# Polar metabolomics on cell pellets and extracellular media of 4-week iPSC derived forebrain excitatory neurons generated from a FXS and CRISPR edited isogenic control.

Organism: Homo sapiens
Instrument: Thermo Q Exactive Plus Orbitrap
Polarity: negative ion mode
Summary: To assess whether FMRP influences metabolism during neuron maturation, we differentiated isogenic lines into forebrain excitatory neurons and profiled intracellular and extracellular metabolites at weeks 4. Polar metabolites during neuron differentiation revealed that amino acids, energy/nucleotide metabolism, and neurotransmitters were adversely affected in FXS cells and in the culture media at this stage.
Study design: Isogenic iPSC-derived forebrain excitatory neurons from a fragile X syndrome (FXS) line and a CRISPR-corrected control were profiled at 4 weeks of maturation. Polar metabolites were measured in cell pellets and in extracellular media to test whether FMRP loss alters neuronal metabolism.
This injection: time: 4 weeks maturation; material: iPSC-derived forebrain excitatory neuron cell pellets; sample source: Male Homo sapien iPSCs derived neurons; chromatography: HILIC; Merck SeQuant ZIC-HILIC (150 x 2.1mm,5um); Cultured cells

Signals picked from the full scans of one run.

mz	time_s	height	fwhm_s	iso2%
228.064	519	6.0e5	14	-
427.126	519	1.6e5	11	-
173.965	520	5.6e5	6	-
243.075	520	1.4e5	11	-
174.062	521	3.8e5	4	-
136.043	521	3.6e5	10	-
174.114	523	4.4e5	6	-
343.128	523	1.5e5	11	-
132.034	523	1.4e5	6	-
174.056	524	3.4e5	6	-
112.039	526	1.0e6	9	-
136.043	526	4.7e5	4	-
287.050	527	1.5e5	7	-
171.006	530	4.6e5	13	-
80.964	530	4.1e5	13	-
96.976	530	1.9e5	33	-
334.126	531	2.8e5	11	2
393.095	531	1.6e5	23	-
195.050	533	1.6e5	26	-
87.007	534	9.6e5	9	-
131.035	534	2.7e5	6	-
426.023	536	8.5e5	14	30
232.010	537	4.3e5	13	-
487.101	537	3.7e5	13	3
246.062	537	1.7e5	12	-
100.984	537	1.5e5	42	-
192.017	538	3.9e5	13	-
120.980	538	2.0e5	14	-
103.039	538	1.7e5	34	-
158.081	538	1.7e5	44	-
421.065	540	5.3e5	10	2
73.028	540	3.7e5	23	-
99.008	540	2.6e5	19	-
113.054	540	2.1e5	29	-
288.006	540	1.9e5	10	-
443.047	540	1.6e5	12	-
111.008	541	4.0e5	19	-
85.028	541	3.6e5	29	-
273.039	541	2.2e5	17	-
122.035	543	9.1e5	7	-
